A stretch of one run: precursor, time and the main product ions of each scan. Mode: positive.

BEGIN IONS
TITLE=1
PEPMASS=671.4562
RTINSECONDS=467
335.1898 100
317.1791 70
337.2027 67
336.1945 18
355.2202 17
318.1817 16
319.1958 14
393.2273 9
338.2076 8
671.4559 7
332.1554 4
392.7691 4
394.2318 4
192.0349 4
339.1004 4
333.1272 4
418.1392 4
319.2363 3
373.2304 3
388.2773 3
635.0340 3
185.0060 3
END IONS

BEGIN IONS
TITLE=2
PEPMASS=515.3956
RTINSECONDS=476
331.2167 100
231.1415 91
350.2592 85
387.2442 74
223.0484 55
313.2073 53
405.2505 35
350.7594 31
167.0210 23
131.0047 23
313.2794 23
112.0273 21
149.0112 19
388.2463 14
296.1923 12
295.1964 11
224.0598 9
194.1238 9
406.2452 8
332.2233 7
121.0345 7
120.0244 7
END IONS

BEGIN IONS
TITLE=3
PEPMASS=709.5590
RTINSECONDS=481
353.2664 100
379.2811 73
354.2676 17
380.2850 16
377.2679 4
355.2708 4
184.0738 4
381.2883 3
363.2651 3
END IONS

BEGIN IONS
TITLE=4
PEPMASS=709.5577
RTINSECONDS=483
353.2654 100
379.2820 73
354.2697 16
380.2824 12
184.0735 6
366.1107 3
188.9469 3
361.2048 2
331.2139 2
377.2648 2
365.1215 2
355.2726 2
END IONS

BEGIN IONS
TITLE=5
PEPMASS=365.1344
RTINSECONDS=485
337.2066 100
347.0886 86
355.2185 38
169.0009 36
111.0005 35
237.0376 35
159.9775 33
121.0995 32
341.2155 32
167.0153 30
98.9509 29
142.9799 28
264.0833 25
345.2293 25
155.0585 24
173.0142 23
END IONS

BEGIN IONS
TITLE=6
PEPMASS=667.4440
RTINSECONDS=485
337.1657 100
339.1632 39
335.1617 28
189.0035 23
225.0418 18
239.0580 16
337.1016 15
338.1713 13
336.1648 10
203.0264 9
281.1047 9
253.0739 8
340.1630 8
353.1739 7
170.9949 7
211.0260 7
215.0204 6
235.1039 6
241.0571 6
622.0208 6
313.2760 6
201.0040 5
END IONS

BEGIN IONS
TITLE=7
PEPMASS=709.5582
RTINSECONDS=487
379.2815 100
353.2662 43
380.2858 25
354.2699 8
381.2875 3
END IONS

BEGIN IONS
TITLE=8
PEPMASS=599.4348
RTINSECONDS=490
337.2047 100
319.1943 25
355.2150 19
338.2081 13
320.1947 5
356.2133 4
339.2089 3
END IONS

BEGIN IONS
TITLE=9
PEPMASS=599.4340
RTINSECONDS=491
337.2037 100
319.1935 27
355.2148 20
338.2096 14
320.1947 7
356.2151 4
321.2296 3
END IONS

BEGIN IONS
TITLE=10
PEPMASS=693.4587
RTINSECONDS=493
337.1656 100
337.1039 83
339.1628 51
355.1903 36
337.2068 29
245.0344 22
506.3709 22
185.0116 20
203.0207 18
225.0421 17
338.1117 16
189.0043 14
411.2178 13
338.1636 13
338.2002 13
172.9917 13
335.1472 12
255.0721 11
229.0331 11
225.0904 11
170.9967 11
226.0507 11
END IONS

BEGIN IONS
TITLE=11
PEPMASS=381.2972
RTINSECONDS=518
189.0049 100
174.9909 74
185.0110 68
131.0003 39
203.0205 31
195.0671 30
170.9957 29
149.0116 27
140.9849 26
157.0166 25
181.0483 24
187.0048 24
191.0004 23
153.0219 23
142.9969 22
161.0085 21
172.9890 21
201.0206 18
132.9947 16
179.0372 16
169.0148 16
167.0361 15
END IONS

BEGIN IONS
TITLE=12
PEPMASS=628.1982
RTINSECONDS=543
355.0694 100
299.0609 71
223.0616 48
225.0442 43
359.0290 39
356.0679 29
371.1006 22
285.0087 20
373.0853 20
357.0713 18
266.9973 17
224.0659 12
342.0161 12
281.0481 12
297.0836 11
303.0175 8
207.0362 8
445.1177 7
341.0165 7
360.0350 7
300.0603 6
429.0870 6
END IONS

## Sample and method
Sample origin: Homo sapiens
Mass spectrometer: maXis
Study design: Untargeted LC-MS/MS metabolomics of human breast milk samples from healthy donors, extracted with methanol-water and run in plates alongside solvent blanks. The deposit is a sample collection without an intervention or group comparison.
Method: positive ESI, C18 RP-UPLC, maXis Impact, 5 uL injection
Material: breast milk
Clinical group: healthy
Extract: methanol-water (4:1)
Accession: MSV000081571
